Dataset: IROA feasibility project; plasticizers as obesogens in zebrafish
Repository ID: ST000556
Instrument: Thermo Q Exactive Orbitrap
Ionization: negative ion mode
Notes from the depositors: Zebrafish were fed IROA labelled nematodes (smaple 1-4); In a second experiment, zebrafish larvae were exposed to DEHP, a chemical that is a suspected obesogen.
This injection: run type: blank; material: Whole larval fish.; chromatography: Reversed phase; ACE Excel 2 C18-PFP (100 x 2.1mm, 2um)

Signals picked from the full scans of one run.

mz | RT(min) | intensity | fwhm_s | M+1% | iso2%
201.114 | 9.87 | 8.8e5 | 2 | 11 | 1
141.049 | 9.96 | 3.7e6 | 3 | 8 | 1
209.036 | 9.96 | 2.8e5 | 3 | 9 | -
140.043 | 9.96 | 2.6e5 | 3 | - | -
347.124 | 9.98 | 4.2e5 | 3 | 19 | -
316.095 | 10.01 | 5.2e5 | 2 | - | -
561.246 | 10.01 | 9.3e6 | 2 | 31 | 7
583.229 | 10.01 | 5.3e6 | 2 | 32 | 8
206.046 | 10.02 | 7.6e7 | 2 | 11 | 1
280.119 | 10.02 | 4.5e7 | 2 | 15 | 2
119.050 | 10.02 | 1.4e6 | 2 | 8 | -
107.049 | 10.02 | 4.1e5 | 2 | 5 | -
163.040 | 10.02 | 1.8e6 | 2 | 9 | -
886.334 | 10.02 | 3.3e5 | 2 | 48 | 17
378.095 | 10.02 | 2.3e5 | 2 | - | -
206.355 | 10.03 | 2.5e5 | 2 | - | -
348.107 | 10.03 | 2.8e6 | 4 | 17 | -
410.076 | 10.03 | 3.6e5 | 4 | 24 | -
338.078 | 10.04 | 2.8e5 | 4 | - | -
416.092 | 10.04 | 2.8e5 | 4 | 20 | -
319.130 | 10.04 | 2.1e5 | 4 | 23 | -
228.160 | 10.05 | 2.6e5 | 2 | 12 | -
174.956 | 10.11 | 2.2e6 | 83 | - | -
242.943 | 10.16 | 2.7e5 | 50 | - | -
196.025 | 10.30 | 1.4e6 | 8 | 9 | 1
375.166 | 10.40 | 2.3e5 | 2 | 19 | 3
215.128 | 10.46 | 5.7e5 | 2 | 13 | 1
449.277 | 10.49 | 2.0e5 | 2 | 26 | 5
181.087 | 10.55 | 2.3e5 | 4 | 13 | -
168.030 | 10.57 | 6.4e5 | 8 | 8 | 1
242.176 | 10.59 | 2.3e6 | 2 | 13 | 1
225.150 | 10.64 | 4.3e5 | 2 | 15 | 2
229.061 | 10.88 | 2.7e5 | 2 | - | -
333.146 | 10.88 | 2.3e5 | 2 | 20 | -
303.134 | 10.89 | 3.8e5 | 2 | 18 | -
156.066 | 10.89 | 4.0e7 | 2 | 8 | 1
230.139 | 10.89 | 1.7e7 | 2 | 12 | 1
298.126 | 10.89 | 2.5e6 | 3 | 14 | 2
483.269 | 10.89 | 1.3e6 | 2 | 25 | 5
461.286 | 10.89 | 4.7e5 | 2 | 29 | 6
366.115 | 10.89 | 3.4e5 | 3 | - | -
360.097 | 10.89 | 2.6e5 | 3 | 18 | -
288.098 | 10.89 | 3.2e5 | 3 | 14 | 33
329.233 | 10.96 | 1.5e6 | 3 | 18 | 3
229.144 | 11.01 | 3.5e5 | 2 | 12 | -
329.233 | 11.08 | 1.5e6 | 2 | 19 | 3
239.059 | 11.17 | 7.8e5 | 3 | - | -
243.160 | 11.18 | 2.0e5 | 2 | 15 | -
288.146 | 11.19 | 3.3e5 | 2 | 14 | 2
214.072 | 11.19 | 2.2e5 | 2 | 11 | -
213.015 | 11.20 | 2.4e6 | 7 | 7 | 2
169.087 | 11.21 | 8.2e5 | 3 | 10 | 1
288.146 | 11.30 | 2.4e5 | 3 | 16 | 2
214.072 | 11.30 | 2.4e5 | 2 | 10 | -
188.951 | 11.33 | 2.1e5 | 3 | 9 | 66
102.956 | 11.37 | 2.1e5 | 31 | - | -
400.097 | 11.41 | 2.9e5 | 3 | 19 | -
332.110 | 11.42 | 2.7e6 | 3 | 18 | -
394.082 | 11.42 | 2.2e5 | 3 | 25 | -
221.082 | 11.42 | 4.3e5 | 3 | 16 | -
838.355 | 11.43 | 4.5e5 | 2 | 51 | -
190.323 | 11.43 | 2.5e5 | 3 | - | -
190.051 | 11.43 | 1.1e8 | 3 | 11 | 1
529.257 | 11.43 | 7.4e6 | 2 | 33 | 7
551.237 | 11.43 | 3.7e6 | 2 | 30 | 7
322.082 | 11.43 | 4.0e5 | 3 | 16 | -
264.124 | 11.43 | 5.1e7 | 3 | 16 | 2
147.045 | 11.43 | 2.9e6 | 2 | 10 | -
91.054 | 11.43 | 5.1e5 | 2 | - | -
300.101 | 11.43 | 3.0e5 | 3 | 22 | 41
189.774 | 11.44 | 2.1e5 | 3 | - | -
590.245 | 11.45 | 1.3e6 | 2 | 33 | 7
568.267 | 11.45 | 4.0e6 | 2 | 34 | 8
142.066 | 11.46 | 4.9e5 | 2 | 12 | -
401.112 | 11.46 | 1.9e5 | 2 | 19 | -
229.061 | 11.46 | 3.5e7 | 2 | 13 | 1
303.134 | 11.46 | 3.0e7 | 2 | 18 | 2
607.275 | 11.46 | 5.3e6 | 2 | 36 | 9
91.003 | 11.46 | 3.6e6 | 974 | - | -
629.257 | 11.46 | 2.1e6 | 2 | 36 | 8
186.056 | 11.46 | 4.7e5 | 2 | 13 | -
339.111 | 11.46 | 2.5e5 | 2 | 17 | -
361.094 | 11.47 | 2.8e5 | 3 | - | -
371.122 | 11.47 | 2.3e6 | 3 | 20 | 3
439.110 | 11.47 | 2.3e5 | 3 | 20 | -
174.956 | 11.52 | 1.3e6 | 66 | - | -
243.160 | 11.53 | 3.2e5 | 2 | 16 | 2
329.233 | 11.67 | 1.2e6 | 4 | 19 | 3
309.170 | 12.02 | 2.3e5 | 3 | 19 | -
293.175 | 12.13 | 2.8e6 | 2 | 19 | 3
361.163 | 12.13 | 2.6e5 | 3 | 20 | 3
309.170 | 12.18 | 6.3e5 | 3 | 19 | 2
207.139 | 12.20 | 2.4e5 | 3 | 15 | -
412.966 | 12.22 | 4.3e5 | 3 | 8 | -
368.975 | 12.23 | 2.9e5 | 3 | 8 | -
309.170 | 12.52 | 2.2e5 | 3 | 22 | -
265.147 | 12.52 | 7.7e5 | 3 | 14 | 4
420.249 | 12.55 | 2.2e6 | 3 | 24 | 4
410.222 | 12.55 | 6.3e5 | 3 | 24 | 35
374.244 | 12.55 | 4.8e5 | 3 | 22 | 3
191.108 | 12.59 | 3.2e5 | 3 | 14 | 1
239.129 | 12.61 | 5.8e5 | 3 | 15 | 2
311.185 | 12.69 | 5.1e5 | 2 | 20 | 2
293.175 | 12.77 | 5.4e6 | 2 | 19 | 3
361.163 | 12.77 | 4.9e5 | 3 | 19 | 2
315.254 | 12.79 | 3.7e5 | 3 | 19 | 3
313.079 | 12.80 | 7.0e5 | 3 | 26 | 14
214.051 | 12.90 | 5.7e5 | 3 | 13 | 1
315.254 | 12.97 | 1.8e6 | 3 | 20 | 3
293.175 | 13.15 | 6.3e5 | 3 | 19 | 2
277.181 | 13.25 | 1.0e6 | 2 | 21 | 2
194.082 | 13.31 | 6.6e5 | 3 | 11 | 1
277.144 | 13.55 | 8.7e5 | 3 | 18 | 2
165.041 | 13.90 | 8.8e5 | 3 | - | -
221.154 | 13.98 | 8.0e5 | 3 | 16 | 1
233.155 | 14.21 | 7.5e5 | 3 | 17 | 2
239.068 | 14.33 | 4.7e5 | 3 | 12 | 2
299.259 | 14.46 | 4.7e5 | 3 | 21 | 3
299.259 | 14.59 | 4.1e5 | 3 | 20 | 2
239.059 | 14.83 | 1.2e6 | 3 | - | -
165.041 | 14.83 | 3.3e5 | 3 | - | -
240.059 | 14.83 | 2.0e5 | 3 | - | -
854.589 | 15.13 | 2.8e5 | 183 | - | -
250.144 | 15.24 | 4.3e5 | 3 | 16 | 2
805.575 | 15.40 | 2.0e5 | 94 | - | -
239.059 | 15.68 | 1.1e6 | 3 | - | -
313.078 | 15.68 | 5.1e5 | 4 | 27 | 14
804.578 | 15.92 | 4.2e5 | 151 | - | -
106.041 | 16.10 | 6.1e5 | 3 | 6 | -
533.182 | 16.22 | 2.7e5 | 5 | 32 | -
165.041 | 16.69 | 4.3e5 | 6 | - | -
313.078 | 16.70 | 7.0e5 | 3 | 25 | 14
112.985 | 16.87 | 5.0e6 | 333 | - | -
135.971 | 16.87 | 2.2e5 | 125 | - | -
129.976 | 16.90 | 3.2e5 | 196 | - | -
248.960 | 16.92 | 2.7e5 | 254 | - | -
180.973 | 16.92 | 2.5e5 | 331 | - | -
132.868 | 16.92 | 2.0e5 | 206 | - | -
102.956 | 16.96 | 3.6e5 | 331 | - | -
106.041 | 17.01 | 3.1e7 | 1 | 5 | -
107.036 | 17.01 | 3.4e6 | 2 | - | -
109.041 | 17.01 | 1.7e6 | 1 | - | -
121.052 | 17.01 | 8.9e5 | 1 | - | -
124.051 | 17.01 | 6.6e5 | 1 | - | -
148.051 | 17.01 | 4.0e5 | 3 | - | -
82.029 | 17.01 | 3.9e5 | 1 | - | -
121.040 | 17.01 | 3.4e5 | 3 | - | -
105.046 | 17.01 | 3.2e5 | 4 | - | -
97.040 | 17.01 | 3.0e5 | 2 | - | -
82.040 | 17.01 | 2.8e5 | 2 | - | -
98.024 | 17.01 | 2.2e5 | 1 | - | -
123.056 | 17.01 | 2.0e5 | 1 | - | -
120.057 | 17.02 | 9.1e5 | 4 | 5 | -
95.025 | 17.02 | 7.3e5 | 4 | - | -
132.056 | 17.02 | 6.6e5 | 5 | 6 | -
136.051 | 17.02 | 4.7e5 | 3 | - | -
129.033 | 17.02 | 3.8e5 | 1 | - | -
147.068 | 17.02 | 3.0e5 | 4 | - | -
131.036 | 17.02 | 1.0e7 | 4 | 5 | 2
122.036 | 17.02 | 2.4e6 | 4 | 6 | -
133.052 | 17.02 | 1.6e6 | 4 | - | -
147.031 | 17.02 | 1.0e6 | 4 | 4 | 5
158.047 | 17.02 | 8.2e5 | 3 | - | -
172.063 | 17.02 | 7.6e5 | 3 | 4 | 5
149.046 | 17.02 | 6.2e5 | 2 | 5 | -
120.044 | 17.02 | 5.6e5 | 4 | - | -
124.015 | 17.02 | 5.0e5 | 2 | 4 | 26
146.047 | 17.02 | 4.0e5 | 3 | 5 | -
123.031 | 17.02 | 3.7e5 | 2 | - | -
174.042 | 17.02 | 3.4e5 | 2 | - | -
134.059 | 17.02 | 3.4e5 | 3 | 6 | -
109.028 | 17.02 | 3.0e5 | 3 | - | -
197.058 | 17.02 | 2.4e5 | 3 | - | -
88.006 | 17.02 | 2.2e5 | 1 | - | -
188.057 | 17.02 | 2.1e5 | 2 | - | -
160.063 | 17.02 | 2.1e5 | 3 | 9 | -
110.036 | 17.02 | 2.5e6 | 3 | 4 | -
119.036 | 17.02 | 6.2e5 | 4 | 6 | -
159.031 | 17.02 | 5.2e5 | 3 | - | -
135.031 | 17.02 | 5.0e5 | 3 | 5 | 17
161.047 | 17.02 | 4.6e5 | 3 | 6 | 5
133.015 | 17.02 | 3.3e5 | 3 | 5 | -
158.060 | 17.02 | 2.9e5 | 5 | - | -
160.039 | 17.02 | 2.3e5 | 3 | - | -
183.055 | 17.02 | 2.1e5 | 4 | - | -
183.043 | 17.02 | 1.9e5 | 3 | - | -
116.025 | 17.03 | 6.9e6 | 4 | 6 | 3
90.009 | 17.03 | 5.7e6 | 5 | 5 | 2
117.021 | 17.03 | 4.4e6 | 4 | 4 | 17
141.021 | 17.03 | 2.1e6 | 3 | 5 | 5
130.041 | 17.03 | 1.8e6 | 4 | - | -
145.052 | 17.03 | 1.8e6 | 5 | 7 | 1
103.017 | 17.03 | 1.7e6 | 4 | 5 | 6
108.020 | 17.03 | 1.6e6 | 3 | 5 | -
143.036 | 17.03 | 1.5e6 | 4 | 5 | 16
114.009 | 17.03 | 1.2e6 | 3 | 8 | 12
155.036 | 17.03 | 1.2e6 | 2 | - | -
157.051 | 17.03 | 1.2e6 | 4 | 4 | 21
118.005 | 17.03 | 1.1e6 | 1 | 4 | -
121.028 | 17.03 | 1.1e6 | 4 | - | -
134.036 | 17.03 | 1.1e6 | 4 | 7 | 6
129.033 | 17.03 | 9.7e5 | 3 | 8 | -
107.025 | 17.03 | 9.4e5 | 4 | 4 | 8
140.025 | 17.03 | 9.2e5 | 3 | - | -
132.020 | 17.03 | 8.9e5 | 3 | 6 | 9
156.032 | 17.03 | 8.9e5 | 3 | - | -
170.047 | 17.03 | 8.7e5 | 4 | - | -
142.016 | 17.03 | 8.5e5 | 3 | 6 | -
128.025 | 17.03 | 8.1e5 | 3 | - | -
142.041 | 17.03 | 7.3e5 | 3 | - | -
128.013 | 17.03 | 7.0e5 | 2 | 6 | 15
102.009 | 17.03 | 5.2e5 | 3 | - | -
107.012 | 17.03 | 4.9e5 | 3 | - | -
182.047 | 17.03 | 4.7e5 | 3 | - | -
144.020 | 17.03 | 4.5e5 | 2 | - | -
168.032 | 17.03 | 4.2e5 | 2 | - | -
146.036 | 17.03 | 4.2e5 | 3 | - | -
167.036 | 17.03 | 4.2e5 | 2 | - | -
154.028 | 17.03 | 4.2e5 | 3 | - | -
142.028 | 17.03 | 4.1e5 | 3 | - | -
132.032 | 17.03 | 4.0e5 | 3 | 5 | -
169.052 | 17.03 | 3.9e5 | 3 | - | -
104.013 | 17.03 | 3.8e5 | 4 | - | -
159.067 | 17.03 | 3.8e5 | 5 | 8 | 5
184.063 | 17.03 | 3.8e5 | 4 | - | -
124.028 | 17.03 | 3.7e5 | 5 | 6 | 25
144.032 | 17.03 | 3.4e5 | 3 | - | -
145.016 | 17.03 | 3.3e5 | 2 | 4 | 24
144.056 | 17.03 | 3.3e5 | 4 | - | -
169.039 | 17.03 | 3.1e5 | 4 | - | -
168.044 | 17.03 | 3.0e5 | 3 | - | -
158.037 | 17.03 | 2.8e5 | 2 | - | -
173.046 | 17.03 | 2.8e5 | 2 | - | -
165.020 | 17.03 | 2.8e5 | 2 | - | -
145.028 | 17.03 | 2.7e5 | 3 | - | -
166.016 | 17.03 | 2.6e5 | 1 | - | -
133.028 | 17.03 | 2.5e5 | 3 | - | -
109.004 | 17.03 | 2.5e5 | 3 | - | -
156.044 | 17.03 | 2.4e5 | 4 | - | -
121.004 | 17.03 | 2.3e5 | 3 | - | -
196.063 | 17.03 | 2.2e5 | 3 | - | -
93.020 | 17.03 | 2.1e5 | 3 | - | -
154.041 | 17.03 | 2.1e5 | 3 | - | -
129.021 | 17.03 | 2.1e5 | 4 | - | -
181.052 | 17.03 | 2.1e5 | 2 | - | -
171.067 | 17.03 | 2.1e5 | 4 | - | -
93.028 | 17.03 | 2.0e5 | 4 | - | -
104.025 | 17.03 | 1.2e6 | 5 | - | -
91.030 | 17.03 | 1.1e6 | 5 | - | -
93.009 | 17.03 | 9.1e5 | 4 | 4 | -
150.031 | 17.03 | 2.7e5 | 4 | 4 | -
79.017 | 17.03 | 2.5e5 | 6 | - | -
123.020 | 17.03 | 2.3e5 | 5 | - | -
143.048 | 17.03 | 2.1e5 | 3 | - | -
83.024 | 17.04 | 9.1e6 | 4 | - | -
92.025 | 17.04 | 4.8e6 | 5 | - | -
99.019 | 17.04 | 6.8e5 | 4 | - | -
80.001 | 17.04 | 4.8e5 | 6 | - | -
118.041 | 17.04 | 2.5e6 | 5 | - | -
120.020 | 17.04 | 2.2e6 | 6 | 6 | -
105.033 | 17.04 | 2.0e6 | 5 | - | -
130.028 | 17.04 | 1.6e6 | 5 | - | -
144.044 | 17.04 | 1.5e6 | 5 | 5 | -
119.049 | 17.04 | 1.5e6 | 6 | - | -
82.017 | 17.04 | 5.4e5 | 5 | 11 | 13
132.044 | 17.04 | 3.5e5 | 5 | - | -
108.056 | 17.04 | 2.7e5 | 4 | - | -
106.028 | 17.04 | 2.1e5 | 5 | - | -
89.014 | 17.05 | 2.8e6 | 3 | - | -
115.030 | 17.05 | 6.9e5 | 3 | - | -
117.033 | 17.05 | 6.7e5 | 5 | - | -
113.014 | 17.05 | 5.2e5 | 1 | - | -
127.017 | 17.05 | 4.6e5 | 3 | - | -
93.033 | 17.05 | 3.3e5 | 5 | - | -
102.022 | 17.05 | 2.7e5 | 3 | - | -
140.013 | 17.05 | 2.0e5 | 3 | - | -
88.006 | 17.05 | 4.8e5 | 4 | - | -
79.029 | 17.07 | 4.5e5 | 6 | 5 | -
111.020 | 17.07 | 3.8e5 | 6 | 6 | -
78.022 | 17.07 | 2.0e5 | 7 | - | -
97.004 | 17.07 | 3.3e5 | 7 | - | -
